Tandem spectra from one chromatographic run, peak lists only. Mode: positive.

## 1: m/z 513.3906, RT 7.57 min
mz = np.array([115.1127,173.1534,203.1799,297.2204,298.2214,339.2328,369.2619,429.2871,511.3966,513.3953])
rel = np.array([19.12,25.81,11.70,38.35,21.84,14.73,15.78,11.60,100.00,18.91])

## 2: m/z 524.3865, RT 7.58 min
mz = np.array([521.3793])
rel = np.array([100.00])

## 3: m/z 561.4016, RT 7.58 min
mz = np.array([233.1150,249.1105,250.1152,263.1597,305.1355,317.1768,493.3501,524.3605,524.8622,559.3972])
rel = np.array([15.46,100.00,30.03,15.10,44.61,17.94,15.81,50.30,34.30,31.09])

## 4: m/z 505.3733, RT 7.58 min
mz = np.array([109.1005,130.1583,195.1132,197.0768,250.1019,294.1513,415.2796,416.0783,428.2416,463.3269])
rel = np.array([68.23,56.45,76.44,100.00,54.10,63.54,57.62,64.71,56.45,55.28])

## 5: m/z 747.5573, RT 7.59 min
mz = np.array([267.1259,421.2322,437.2335,463.2435,464.2614,493.2303,506.3525,561.3746,744.5396,745.5090])
rel = np.array([48.60,45.21,46.34,84.73,47.47,45.21,48.60,63.29,44.62,100.00])

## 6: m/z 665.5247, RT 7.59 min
mz = np.array([261.1175,353.2328,409.2475,410.2618,661.3690,662.3680,662.4646,662.5383,663.3533,663.4552])
rel = np.array([38.15,56.87,73.66,37.02,33.58,83.17,70.98,32.06,50.75,100.00])

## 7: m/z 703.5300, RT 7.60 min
mz = np.array([391.2432,401.2331,419.2254,420.2220,429.2641,585.4288,699.4382,699.4825,700.4634,701.4824])
rel = np.array([30.22,47.78,100.00,37.14,33.06,36.74,31.02,58.39,37.56,66.52])

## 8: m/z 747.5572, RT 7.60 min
mz = np.array([333.1617,379.2128,493.2391,505.3648,561.3714,629.4629,630.4562,681.4716,744.4535,745.5209])
rel = np.array([66.15,63.77,76.38,88.95,88.95,100.00,53.54,66.15,59.07,97.67])

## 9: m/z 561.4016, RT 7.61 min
mz = np.array([107.0848,233.1161,277.1404,282.2787,305.1397,524.3563,524.8583,558.4406,559.3551,559.4092])
rel = np.array([39.61,40.11,38.07,31.99,35.55,64.48,100.00,41.12,51.29,54.82])

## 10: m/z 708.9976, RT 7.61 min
mz = np.array([211.0962,435.2387,704.4916,705.3840,705.5019,706.3822,706.4621,706.5031,707.3882,707.4952])
rel = np.array([9.39,10.34,8.80,100.00,86.39,50.40,28.88,34.59,24.84,40.55])

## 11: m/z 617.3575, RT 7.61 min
mz = np.array([265.1009,317.1780,335.1821,470.3564,491.3340,497.3780,498.3827,533.3664,615.4193,615.5764])
rel = np.array([100.00,81.32,61.31,35.48,35.48,98.06,41.94,42.60,80.01,42.60])

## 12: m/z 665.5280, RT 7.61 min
mz = np.array([353.2324,409.2579,541.4033,542.4037,543.4078,661.3530,662.3620,662.4705,663.3615,663.4561])
rel = np.array([24.24,33.54,15.80,24.89,15.80,30.29,100.00,28.35,89.63,47.84])

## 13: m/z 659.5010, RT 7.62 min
mz = np.array([142.9370,361.2350,375.1978,401.1972,541.4072,542.4041,557.3969,581.4060,657.4423,657.4593])
rel = np.array([32.55,25.70,45.18,22.28,100.00,41.14,23.55,22.28,29.55,31.05])

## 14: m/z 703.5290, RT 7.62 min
mz = np.array([195.0571,239.0906,361.2276,401.2285,419.2284,585.4332,666.4406,699.4719,700.4612,701.4981])
rel = np.array([24.15,20.20,21.25,30.44,21.77,100.00,23.08,21.52,24.15,28.06])

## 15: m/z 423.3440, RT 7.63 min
mz = np.array([108.0955,127.8298,145.1022,147.1093,153.0544,191.1810,196.1288,365.1994,421.2254,421.3058])
rel = np.array([96.33,92.66,79.98,90.91,100.00,87.24,94.49,89.07,92.66,90.91])

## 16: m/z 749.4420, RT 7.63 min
mz = np.array([167.1583,237.0683,263.1362,265.1002,278.1939,629.4536,630.4618,714.5070,745.4844,747.5250])
rel = np.array([23.91,25.15,25.46,21.11,20.18,100.00,32.92,27.95,30.74,55.90])

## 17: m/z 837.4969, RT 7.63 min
mz = np.array([226.9496,265.1159,365.1480,493.3335,717.5095,718.5226,833.5544,834.5185,835.5288,835.5792])
rel = np.array([57.84,43.97,43.38,39.77,57.84,98.82,50.59,38.56,100.00,49.41])

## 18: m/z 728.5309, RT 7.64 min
mz = np.array([387.2491,483.3586,647.4758,659.4653,660.4646,665.4833,724.5129,725.5223,726.4554,726.5833])
rel = np.array([67.48,72.39,65.88,88.65,69.94,68.28,83.74,100.00,89.45,82.94])

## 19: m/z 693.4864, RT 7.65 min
mz = np.array([125.0959,171.1049,211.0933,437.2128,483.3765,505.3475,506.3487,690.4656,691.4610,691.4853])
rel = np.array([43.67,41.43,90.56,66.23,27.03,100.00,79.39,36.71,56.29,68.21])

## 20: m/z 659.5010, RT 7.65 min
mz = np.array([142.9359,184.8875,239.0923,317.1638,351.2111,361.2316,362.2363,375.1982,541.4044,657.4678])
rel = np.array([35.16,36.99,36.54,41.56,36.08,36.08,44.75,90.01,78.55,100.00])

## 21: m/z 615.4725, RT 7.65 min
mz = np.array([317.1731,331.1687,336.8412,459.3503,549.3887,557.4631,612.4282,613.2872,613.4075,613.4786])
rel = np.array([100.00,56.33,59.67,57.16,57.16,63.02,57.16,60.53,73.16,57.99])

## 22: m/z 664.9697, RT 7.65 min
mz = np.array([409.2569,409.3175,600.4670,637.2136,661.3539,661.4691,662.3632,662.4579,663.3556,663.4695])
rel = np.array([15.59,15.11,15.83,15.59,67.41,48.67,96.68,57.33,29.49,100.00])

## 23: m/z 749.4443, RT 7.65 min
mz = np.array([505.3490,629.4609,630.4567,663.4662,665.4397,745.5032,746.4796,747.4654,747.4800,747.5353])
rel = np.array([35.95,100.00,57.88,39.46,34.64,39.03,34.64,50.43,71.90,97.34])

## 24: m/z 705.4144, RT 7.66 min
mz = np.array([261.1464,287.1437,377.2470,401.2274,403.2388,411.2168,585.4304,701.4825,703.4433,703.4952])
rel = np.array([23.82,22.98,24.10,22.16,21.88,22.16,61.48,26.03,46.80,100.00])

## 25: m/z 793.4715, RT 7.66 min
mz = np.array([142.9377,195.0680,239.0836,387.2306,547.3615,673.4786,674.4767,789.5186,790.5390,791.5463])
rel = np.array([23.10,24.83,24.48,24.14,25.52,100.00,24.83,44.49,31.71,93.42])

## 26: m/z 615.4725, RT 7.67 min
mz = np.array([127.1158,213.0956,331.1839,333.1678,361.1899,365.1685,507.7202,613.0363,613.4098,613.4627])
rel = np.array([31.93,30.36,51.83,35.08,31.93,29.84,29.32,31.41,100.00,35.08])

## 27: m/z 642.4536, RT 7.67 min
mz = np.array([259.1483,307.1821,317.1719,347.2136,507.3600,638.4745,639.4484,640.3937,640.4583,640.4764])
rel = np.array([17.54,17.82,100.00,20.40,20.40,25.86,20.40,20.12,25.00,22.14])

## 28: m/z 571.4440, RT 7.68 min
mz = np.array([132.0939,136.0937,205.1276,248.3000,262.8299,317.1697,412.3267,504.3161,512.5035,569.3806])
rel = np.array([51.77,42.99,43.87,47.37,43.87,87.74,46.51,46.51,43.87,100.00])

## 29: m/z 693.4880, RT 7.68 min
mz = np.array([333.2051,345.1623,359.2122,435.2359,437.2136,505.3410,620.4044,689.4825,690.4677,691.4808])
rel = np.array([19.55,20.56,20.06,20.31,25.65,29.71,22.33,43.40,71.82,100.00])

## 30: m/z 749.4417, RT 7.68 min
mz = np.array([379.2484,382.1274,417.2304,558.4122,629.4572,630.4510,679.4791,745.5083,746.4985,747.5186])
rel = np.array([49.75,31.34,44.27,32.32,79.11,82.55,39.30,41.78,36.31,100.00])

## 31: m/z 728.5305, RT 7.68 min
mz = np.array([267.1514,329.2412,489.3567,724.4582,725.4880,725.5258,725.5717,725.8500,726.4745,726.6104])
rel = np.array([28.51,100.00,34.14,27.72,59.43,46.98,50.20,34.94,57.02,28.51])

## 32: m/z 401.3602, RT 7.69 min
mz = np.array([95.0850,105.0690,119.0830,123.1166,130.0727,131.0857,173.1320,211.1430,365.3145,383.3287])
rel = np.array([80.14,72.37,77.35,53.61,64.66,60.23,100.00,56.35,55.25,80.14])

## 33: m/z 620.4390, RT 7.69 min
mz = np.array([262.1484,291.2067,347.2173,476.3268,550.3729,603.4373,617.4441,618.4138,618.4216,618.4418])
rel = np.array([18.75,19.32,23.58,23.01,19.60,21.30,100.00,76.99,47.72,51.99])

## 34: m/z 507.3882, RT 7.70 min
mz = np.array([157.0249,181.0806,195.0994,197.1578,265.1530,285.1055,313.2783,335.2553,504.3654,505.3602])
rel = np.array([25.86,24.39,100.00,27.81,26.34,24.39,39.52,25.86,27.81,55.12])

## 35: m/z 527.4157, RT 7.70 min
mz = np.array([147.1118,170.2163,227.1315,243.0915,243.1225,329.2409,524.3671,524.8635,525.3549,525.3818])
rel = np.array([33.97,37.83,52.56,35.89,47.44,48.09,100.00,47.44,80.11,53.86])

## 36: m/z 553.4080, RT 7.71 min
mz = np.array([211.0929,212.0896,341.3068,342.3072,447.3346,550.3798,550.4622,550.8408,550.8770,551.3913])
rel = np.array([6.49,3.43,4.33,3.73,3.69,13.79,4.20,4.79,3.39,100.00])

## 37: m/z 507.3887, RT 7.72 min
mz = np.array([46.9429,97.1035,167.1095,181.0867,195.0977,251.1169,297.2324,313.2825,314.2763,505.3579])
rel = np.array([22.98,24.89,23.93,32.06,100.00,23.45,33.97,35.88,39.71,61.73])

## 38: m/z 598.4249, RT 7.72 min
mz = np.array([123.0842,291.1917,449.3326,474.0986,533.3687,535.3982,595.4435,596.3423,596.4317,596.5220])
rel = np.array([49.58,52.87,54.57,51.22,62.01,52.87,71.09,52.87,100.00,82.63])

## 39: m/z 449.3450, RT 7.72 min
mz = np.array([105.0674,130.0767,199.0780,217.1117,221.0411,243.2156,261.1819,319.2272,447.3248,447.6543])
rel = np.array([5.94,5.36,6.06,4.90,5.13,5.36,5.59,5.36,100.00,6.18])

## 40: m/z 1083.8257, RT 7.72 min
mz = np.array([331.2045,335.1792,551.3893,552.3979,554.3965,573.3531,663.4759,707.4758,1079.6782,1081.7076])
rel = np.array([37.56,27.35,100.00,54.29,32.24,36.32,42.85,32.65,30.62,35.91])

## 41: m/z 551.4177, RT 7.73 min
mz = np.array([171.0970,209.0792,211.0939,212.1022,267.1259,273.1721,341.2993,342.3012,505.3269,549.3765])
rel = np.array([8.93,15.11,22.53,10.16,17.86,9.75,18.14,11.40,12.50,100.00])

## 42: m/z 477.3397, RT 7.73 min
mz = np.array([69.9888,125.0618,145.0988,154.0588,171.0628,239.1422,249.1642,365.1974,449.3641,475.3381])
rel = np.array([73.50,91.15,86.75,74.98,70.59,73.50,100.00,83.78,74.98,95.54])

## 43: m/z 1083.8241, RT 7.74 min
mz = np.array([226.9546,521.3741,535.3843,551.3887,552.3957,573.3790,1079.7200,1080.6416,1081.4872,1081.9050])
rel = np.array([24.82,28.57,22.44,100.00,53.06,26.18,36.73,22.11,23.80,23.47])

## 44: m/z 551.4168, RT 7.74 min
mz = np.array([196.1406,211.0947,267.1266,331.2079,341.3039,371.2383,427.3017,448.3029,506.3297,549.3748])
rel = np.array([19.27,32.14,20.57,19.92,17.78,20.57,19.50,16.49,16.07,100.00])

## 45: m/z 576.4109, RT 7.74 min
mz = np.array([149.0598,233.0787,311.2303,317.1615,319.1877,507.3640,573.3712,573.4073,574.3720,574.4183])
rel = np.array([16.10,33.51,16.62,21.03,25.71,41.03,100.00,83.07,67.02,49.35])

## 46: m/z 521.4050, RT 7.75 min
mz = np.array([73.8812,109.0985,209.1176,261.7703,265.1459,313.2751,504.7180,518.3369,518.8481,519.3693])
rel = np.array([27.55,28.57,78.05,27.55,36.23,36.23,27.04,28.07,31.64,100.00])

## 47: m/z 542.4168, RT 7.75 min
mz = np.array([115.1081,117.0904,173.1544,231.1963,369.2538,371.2392,387.2730,429.2773,485.3329,487.3254])
rel = np.array([25.49,27.41,100.00,43.86,48.41,51.59,27.11,49.67,32.59,45.17])

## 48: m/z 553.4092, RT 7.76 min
mz = np.array([551.3924])
rel = np.array([100.00])

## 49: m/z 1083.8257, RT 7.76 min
mz = np.array([1077.8668])
rel = np.array([100.00])

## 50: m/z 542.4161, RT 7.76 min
mz = np.array([115.1141,173.1536,185.1335,214.1536,231.1992,427.3024,475.3354,485.3305,487.3232,542.4135])
rel = np.array([26.29,100.00,24.01,36.23,23.80,24.22,26.29,22.57,46.39,40.80])

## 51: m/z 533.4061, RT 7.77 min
mz = np.array([195.0989,249.1191,251.1321,278.2072,303.1757,339.2880,431.8128,489.7746,526.8737,531.3598])
rel = np.array([100.00,27.07,23.85,25.69,26.15,54.58,24.78,25.22,27.98,52.75])

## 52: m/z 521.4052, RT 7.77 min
mz = np.array([106.0685,165.0542,209.1182,223.1391,273.1818,283.2616,451.3289,504.3669,519.3695,519.5801])
rel = np.array([21.41,22.23,20.99,22.64,21.41,22.23,26.34,25.92,100.00,22.64])

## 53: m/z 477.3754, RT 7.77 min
mz = np.array([110.0894,111.0471,153.0582,173.1345,234.1558,279.1521,365.1895,367.2049,431.3088,475.3376])
rel = np.array([37.50,39.18,35.00,39.18,36.68,39.18,100.00,38.35,42.50,61.68])

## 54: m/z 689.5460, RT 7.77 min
mz = np.array([145.1094,249.1050,257.1736,351.2132,431.2427,433.2114,519.3600,533.3785,671.4295,687.5056])
rel = np.array([31.57,30.04,25.85,27.38,33.84,30.79,26.99,45.65,29.65,100.00])

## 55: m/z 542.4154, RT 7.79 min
mz = np.array([115.1115,173.1525,185.1325,317.1662,369.2573,429.2894,430.2760,510.8542,539.3864,542.4080])
rel = np.array([38.99,100.00,27.34,18.87,19.40,17.64,18.69,16.41,19.23,35.62])

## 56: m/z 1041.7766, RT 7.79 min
mz = np.array([135.0864,191.0738,226.9501,533.3831,546.3622,551.3834,555.4277,695.4468,1039.7025,1039.7261])
rel = np.array([57.85,56.87,100.00,74.53,57.85,73.55,69.61,59.80,97.07,81.37])

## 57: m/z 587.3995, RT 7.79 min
mz = np.array([233.1142,333.1675,335.2083,379.3263,553.3815,553.8841,554.3788,554.8854,585.4166,587.4041])
rel = np.array([8.97,16.30,5.53,5.46,100.00,77.98,26.49,15.00,16.37,24.62])

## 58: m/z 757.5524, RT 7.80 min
mz = np.array([184.8930,267.1092,365.1352,366.1405,413.2601,435.3201,498.2699,754.5247,755.5227,755.8318])
rel = np.array([14.26,11.72,100.00,29.90,12.31,16.41,12.31,16.80,32.05,11.52])

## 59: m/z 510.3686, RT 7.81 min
mz = np.array([219.0645,441.3265,467.3501,468.3492,469.3503,475.3694,495.1230,507.3553,508.3530,508.4076])
rel = np.array([9.80,14.16,100.00,42.13,22.38,9.97,9.62,14.69,15.92,16.27])

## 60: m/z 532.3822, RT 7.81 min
mz = np.array([251.1236,268.9583,277.1413,305.2046,467.3661,489.3250,495.2980,529.3865,530.3962,530.8432])
rel = np.array([53.51,58.77,54.37,49.11,71.94,87.71,81.57,58.77,100.00,53.51])

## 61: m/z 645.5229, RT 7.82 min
mz = np.array([125.0970,301.1617,317.1691,319.2307,345.2361,347.2249,623.3912,642.4349,643.4589,643.5141])
rel = np.array([37.89,36.70,100.00,57.42,37.29,44.97,39.07,40.82,94.69,41.42])

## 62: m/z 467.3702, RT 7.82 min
mz = np.array([107.0847,119.0922,143.0875,146.1101,244.8371,400.3335,441.2440,441.3276,463.4168,465.3652])
rel = np.array([24.72,27.02,28.15,24.13,25.87,22.41,27.02,25.28,24.72,100.00])

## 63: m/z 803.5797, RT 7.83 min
mz = np.array([191.1012,233.1083,267.1534,301.1397,413.2666,414.2661,489.3378,799.5612,800.5466,801.5736])
rel = np.array([8.99,9.43,9.10,24.12,100.00,29.49,8.77,9.10,9.32,23.46])

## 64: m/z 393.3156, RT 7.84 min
mz = np.array([101.1262,107.8454,122.0465,149.0229,150.0271,167.0247,219.2265,259.1195,323.1510,352.1951])
rel = np.array([10.44,10.44,10.91,100.00,12.52,12.76,10.91,13.22,10.44,9.98])

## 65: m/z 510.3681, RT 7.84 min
mz = np.array([429.3222,439.3247,445.9391,467.3476,468.3504,507.3710,507.4402,508.3358,508.3737,508.5809])
rel = np.array([24.23,23.20,22.52,100.00,66.19,39.92,22.52,33.78,28.66,19.11])

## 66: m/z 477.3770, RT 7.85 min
mz = np.array([134.8554,200.1709,214.1827,221.1160,223.1154,246.8576,365.1957,405.3025,413.2762,475.3427])
rel = np.array([60.81,70.27,77.03,66.22,66.22,64.86,81.08,68.92,75.68,100.00])

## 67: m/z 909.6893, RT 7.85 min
mz = np.array([129.9889,477.3499,490.3533,559.4324,597.4159,615.3907,629.4146,906.5848,907.6317,907.6949])
rel = np.array([73.08,74.79,73.93,72.29,64.68,58.83,80.69,63.89,100.00,63.89])

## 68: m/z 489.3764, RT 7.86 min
mz = np.array([116.9814,133.1060,144.0979,159.1178,233.1148,234.1187,234.1499,235.1280,293.2176,394.4468])
rel = np.array([9.36,7.86,10.20,8.53,100.00,12.37,7.53,20.90,9.70,8.70])

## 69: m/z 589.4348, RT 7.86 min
mz = np.array([315.1523,333.1683,334.1727,335.1804,335.2151,553.3856,553.8763,554.3736,586.4188,587.3918])
rel = np.array([23.08,100.00,24.00,29.53,22.46,27.99,29.53,20.61,18.76,75.41])

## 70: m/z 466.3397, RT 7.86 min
mz = np.array([113.1124,177.1240,195.1553,277.2197,305.1387,392.8055,406.3040,423.3327,463.3516,464.8049])
rel = np.array([46.23,38.66,58.83,38.66,54.63,38.66,36.15,68.92,100.00,40.35])

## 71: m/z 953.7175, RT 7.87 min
mz = np.array([195.0953,233.1153,477.3561,478.3578,483.3766,489.3497,491.3695,889.5790,950.6728,951.6282])
rel = np.array([37.11,94.11,57.04,36.21,44.82,100.00,74.66,36.66,37.11,50.22])

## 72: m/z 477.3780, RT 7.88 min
mz = np.array([187.1521,196.1036,233.1484,322.1506,325.3135,327.1019,384.4163,471.2750,475.3250,475.3780])
rel = np.array([73.02,69.84,95.24,66.67,76.19,88.89,69.84,88.89,69.84,100.00])

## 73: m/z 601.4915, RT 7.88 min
mz = np.array([148.9893,215.1003,217.0764,223.0915,317.1609,321.1631,345.1976,527.3620,598.4537,599.4272])
rel = np.array([12.26,10.57,10.57,11.14,15.10,16.79,20.75,11.14,15.66,100.00])

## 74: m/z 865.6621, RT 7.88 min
mz = np.array([169.0507,226.9545,446.2371,477.3516,489.2992,563.3311,707.4014,861.6142,862.6075,863.5915])
rel = np.array([43.52,49.60,41.98,64.84,41.21,45.79,41.21,77.87,83.16,100.00])

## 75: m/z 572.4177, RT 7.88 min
mz = np.array([248.1278,317.1759,318.1728,343.2215,369.2691,400.2460,460.2672,461.2643,569.4213,570.4112])
rel = np.array([100.00,86.74,62.49,55.86,67.65,70.56,96.28,83.09,97.05,62.49])

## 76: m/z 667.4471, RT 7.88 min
mz = np.array([409.2567,561.4280,599.4276,600.4273,601.4268,621.4047,647.4500,663.4675,664.4656,665.4906])
rel = np.array([8.95,11.43,100.00,38.16,8.25,24.62,8.72,14.14,9.66,60.55])

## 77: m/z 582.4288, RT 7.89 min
mz = np.array([129.9874,261.1444,321.2340,322.9613,343.2120,383.3098,479.3453,513.3454,579.4153,580.4195])
rel = np.array([23.39,26.41,25.54,23.81,30.75,25.54,24.24,24.24,100.00,53.68])

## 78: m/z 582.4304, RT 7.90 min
mz = np.array([328.2432,343.2330,427.2953,469.8944,576.5068,579.4133,579.4260,579.8814,580.3842,580.4229])
rel = np.array([31.53,38.43,39.90,30.06,35.96,100.00,95.62,45.32,42.37,49.28])

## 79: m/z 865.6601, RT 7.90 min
mz = np.array([226.9489,279.1232,439.4744,519.3552,661.3316,695.7712,861.5975,862.6050,863.5645,863.6498])
rel = np.array([24.84,18.72,20.01,20.97,18.72,19.36,30.33,48.07,100.00,29.05])

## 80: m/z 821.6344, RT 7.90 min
mz = np.array([137.0976,363.2105,365.1365,417.2430,465.3487,663.4607,817.8990,818.5699,819.5623,819.6124])
rel = np.array([35.37,52.52,58.58,37.57,43.65,43.10,35.93,69.09,100.00,39.78])

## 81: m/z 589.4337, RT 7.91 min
mz = np.array([230.1019,249.1355,252.8800,307.1931,332.1497,333.1662,334.1718,553.3859,554.3964,587.4265])
rel = np.array([27.82,26.57,36.54,48.56,27.82,100.00,28.22,41.93,25.74,58.13])

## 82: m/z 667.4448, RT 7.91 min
mz = np.array([353.2816,464.3587,477.3466,599.4258,600.4322,601.4336,621.4609,664.4500,664.4859,665.4714])
rel = np.array([15.08,15.08,22.74,100.00,43.16,18.57,16.71,22.05,32.01,50.10])

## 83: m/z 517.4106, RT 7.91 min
mz = np.array([97.0740,121.1079,135.1186,155.0128,203.1584,233.1140,261.1470,262.1500,469.3299,515.3624])
rel = np.array([6.60,4.50,5.67,4.35,4.58,11.65,100.00,15.92,4.43,6.29])

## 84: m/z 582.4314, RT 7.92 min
mz = np.array([579.4124])
rel = np.array([100.00])

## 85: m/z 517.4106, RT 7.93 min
mz = np.array([138.9713,151.1183,163.1079,202.1648,233.1124,261.1452,262.1487,263.1470,275.1671,515.3801])
rel = np.array([3.33,3.33,3.77,3.33,5.46,100.00,25.73,3.64,3.58,7.28])

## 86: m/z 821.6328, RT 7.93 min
mz = np.array([225.0949,277.1334,307.1372,333.1322,347.2229,365.1338,484.3717,567.3047,818.5688,819.5608])
rel = np.array([27.44,33.63,33.19,28.76,25.66,35.39,30.53,26.55,42.47,100.00])

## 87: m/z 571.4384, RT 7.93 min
mz = np.array([115.1114,117.0946,173.1523,231.1956,317.1736,339.2664,369.2657,371.2438,388.2755,569.4058])
rel = np.array([66.29,38.32,100.00,45.22,92.70,61.68,32.56,43.66,31.80,69.34])

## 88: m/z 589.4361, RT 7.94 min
mz = np.array([184.8911,235.1243,307.1967,315.1787,331.1466,333.1733,334.1691,474.5052,521.3829,587.4041])
rel = np.array([78.38,87.33,100.00,62.14,66.66,90.97,61.23,59.45,57.63,87.33])

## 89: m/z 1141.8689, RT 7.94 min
mz = np.array([158.9617,418.1291,517.8654,590.4149,906.7123,932.5767,1052.5416,1128.0359,1139.6541,1139.8225])
rel = np.array([100.00,72.11,78.45,81.01,77.19,83.52,74.67,75.93,81.01,77.19])

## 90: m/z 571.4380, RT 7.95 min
mz = np.array([115.1134,173.1534,214.1538,231.1963,232.1982,317.1715,339.2641,369.2559,371.2419,427.3111])
rel = np.array([30.74,100.00,34.06,39.89,27.25,30.74,27.44,35.60,48.63,28.98])

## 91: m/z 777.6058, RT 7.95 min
mz = np.array([165.0942,285.1825,311.1530,520.3051,599.4211,621.4096,773.5136,773.5356,773.5515,775.5389])
rel = np.array([40.35,35.72,29.84,30.26,29.84,29.42,43.30,33.61,40.35,100.00])

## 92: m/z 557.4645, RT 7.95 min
mz = np.array([110.0727,185.1120,201.0975,317.1742,341.3195,344.2169,554.8844,555.3702,555.4131,555.4789])
rel = np.array([37.14,37.86,55.72,80.70,41.42,37.86,43.56,67.12,53.58,100.00])

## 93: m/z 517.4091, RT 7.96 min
mz = np.array([94.0821,105.0734,107.9673,110.0643,174.0724,180.1351,261.1457,262.1562,449.2499,515.3674])
rel = np.array([8.31,7.14,8.02,6.71,6.85,6.56,100.00,11.52,8.02,10.50])

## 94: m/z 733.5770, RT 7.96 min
mz = np.array([226.9497,233.0839,233.1132,391.2008,477.2442,663.4479,684.1234,713.5076,730.5303,731.5088])
rel = np.array([31.53,36.50,29.05,27.38,31.11,26.15,26.56,26.15,46.90,100.00])

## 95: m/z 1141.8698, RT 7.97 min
mz = np.array([324.2242,619.4611,1138.6975,1139.7970,1140.2318])
rel = np.array([64.48,64.48,100.00,68.82,76.32])

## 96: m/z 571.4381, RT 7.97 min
mz = np.array([117.0916,173.1545,185.1329,214.1569,231.1954,315.1565,317.1718,371.2385,429.2835,569.3882])
rel = np.array([37.87,100.00,36.82,35.25,50.93,42.04,35.77,37.08,48.56,44.65])

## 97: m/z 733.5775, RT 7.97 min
mz = np.array([213.1188,432.2343,447.2818,479.3173,517.3634,645.4415,675.4960,686.4558,729.4955,731.5236])
rel = np.array([52.34,29.55,55.96,30.05,30.58,44.57,40.95,34.73,33.69,100.00])

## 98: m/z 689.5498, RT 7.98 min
mz = np.array([211.0944,361.2391,362.2426,434.2780,435.2290,461.3143,623.4641,686.4852,687.4602,687.4881])
rel = np.array([30.84,58.97,45.70,35.53,50.39,47.64,31.65,38.67,100.00,82.43])

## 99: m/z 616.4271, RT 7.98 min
mz = np.array([315.1542,333.1607,582.4023,582.4819,582.9056,583.4033,583.9064,613.4295,614.4154,616.4285])
rel = np.array([4.59,7.69,100.00,6.24,82.71,23.55,4.59,9.91,7.16,7.88])

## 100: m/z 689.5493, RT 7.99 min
mz = np.array([267.1198,361.2335,362.2318,364.2269,401.2294,489.3343,574.3745,643.4360,685.4579,687.4841])
rel = np.array([35.03,48.97,37.13,29.12,29.12,28.27,28.69,35.03,27.85,100.00])

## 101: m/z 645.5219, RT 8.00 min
mz = np.array([172.1310,285.1978,329.2318,357.2625,363.2127,373.2516,393.2152,443.3043,542.5580,643.4704])
rel = np.array([10.97,10.66,13.75,15.45,15.60,18.39,14.06,19.01,15.60,100.00])

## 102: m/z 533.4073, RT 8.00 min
mz = np.array([126.0708,161.0648,193.1352,209.1227,249.1081,249.1453,274.1554,279.1700,486.2511,531.3640])
rel = np.array([45.28,43.59,44.44,47.00,59.81,61.53,45.28,54.68,48.72,100.00])

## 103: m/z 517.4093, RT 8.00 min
mz = np.array([107.9652,135.1117,165.0208,261.1453,262.1501,432.1142,513.4084,514.4190,515.3719,515.4093])
rel = np.array([9.98,10.52,9.63,100.00,12.12,9.80,11.77,75.78,27.27,21.39])

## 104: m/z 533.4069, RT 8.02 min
mz = np.array([173.1291,249.1092,249.1447,256.8195,275.1902,277.1442,318.7956,396.2137,516.8339,531.3824])
rel = np.array([34.47,83.13,34.47,36.50,35.81,58.13,43.25,35.81,66.91,100.00])

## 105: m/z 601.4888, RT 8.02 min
mz = np.array([119.0870,261.1398,265.9531,310.2310,345.1964,346.1982,533.3759,534.3876,588.3846,599.4207])
rel = np.array([45.77,44.38,82.41,42.26,62.00,58.45,66.22,53.54,42.26,100.00])

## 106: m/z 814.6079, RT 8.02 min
mz = np.array([226.9514,438.2745,534.3719,552.3848,557.3672,749.5513,810.5678,811.5692,812.5356,812.6035])
rel = np.array([77.40,54.88,52.92,64.70,67.65,53.91,94.09,72.53,100.00,100.00])

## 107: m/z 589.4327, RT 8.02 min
mz = np.array([226.9514,307.1881,307.2199,331.1509,333.1679,586.4202,586.4624,587.4156,587.4592,587.5243])
rel = np.array([29.91,39.71,31.38,33.34,100.00,28.44,29.42,41.18,56.89,35.79])

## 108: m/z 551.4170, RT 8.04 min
mz = np.array([197.0821,197.1239,239.1238,240.1322,254.2445,277.1794,482.2816,537.4467,548.3942,549.4084])
rel = np.array([37.58,38.25,59.03,36.89,52.33,36.89,40.26,34.88,36.22,100.00])

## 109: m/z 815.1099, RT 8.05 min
mz = np.array([194.0869,365.1266,477.3333,534.3761,551.3892,759.5306,811.5698,812.5852,812.7311,813.5464])
rel = np.array([37.42,35.56,44.15,35.56,40.48,34.95,66.23,65.00,44.15,100.00])

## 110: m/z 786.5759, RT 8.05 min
mz = np.array([226.9488,265.9583,365.1367,430.9048,514.9861,678.5399,722.5388,783.4973,783.5436,784.5848])
rel = np.array([100.00,60.19,55.12,61.02,55.12,61.02,58.51,73.77,78.00,94.09])

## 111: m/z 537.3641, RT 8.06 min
mz = np.array([235.0984,337.1917,338.2110,365.1908,383.2091,449.2871,450.2880,533.3828,534.3851,535.3917])
rel = np.array([17.49,12.82,12.36,20.98,22.86,42.19,18.89,16.08,100.00,67.37])

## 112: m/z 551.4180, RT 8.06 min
mz = np.array([200.1397,239.1261,240.1274,249.2187,295.1500,296.1506,313.2741,336.2719,548.3907,549.4135])
rel = np.array([19.65,100.00,27.92,21.02,36.88,18.96,54.45,24.48,53.79,54.45])

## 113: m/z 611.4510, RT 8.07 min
mz = np.array([134.0505,255.9376,427.3521,467.3610,589.3932,608.4462,608.7527,609.0851,609.4218,609.7577])
rel = np.array([17.87,21.01,21.63,20.68,23.20,28.21,71.18,34.80,100.00,50.80])

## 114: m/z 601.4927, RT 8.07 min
mz = np.array([109.0360,326.0096,329.2291,345.2034,345.2346,357.2596,401.2891,537.3389,599.4460,599.9258])
rel = np.array([15.52,16.55,29.27,50.65,21.64,24.69,22.14,19.09,100.00,24.69])

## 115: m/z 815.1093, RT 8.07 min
mz = np.array([112.9600,293.1662,513.4353,534.3030,793.5540,811.5324,811.5784,812.5908,813.0895,813.5633])
rel = np.array([23.15,23.15,28.61,19.94,21.87,33.77,34.09,23.15,20.25,100.00])

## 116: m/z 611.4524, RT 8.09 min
mz = np.array([267.1631,357.1989,411.3635,495.3528,530.4128,608.4598,608.7491,609.0865,609.3444,609.4162])
rel = np.array([28.61,32.15,22.82,25.07,21.86,23.15,80.69,100.00,26.03,65.26])

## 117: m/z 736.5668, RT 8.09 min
mz = np.array([123.0769,226.9530,320.2626,482.3052,552.3341,557.4756,665.4950,678.1141,720.5170,733.4996])
rel = np.array([58.82,75.53,63.74,91.18,67.68,57.85,60.81,70.61,63.74,100.00])

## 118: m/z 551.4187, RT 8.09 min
mz = np.array([125.0949,239.1254,254.2894,276.2108,295.1502,313.2799,315.2956,355.2921,548.4143,549.4089])
rel = np.array([96.39,86.76,67.43,60.23,61.44,60.23,60.23,61.44,100.00,79.47])

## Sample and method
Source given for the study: LapTop
MS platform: maXis
Study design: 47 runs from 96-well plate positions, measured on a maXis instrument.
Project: LapTop v2
Repository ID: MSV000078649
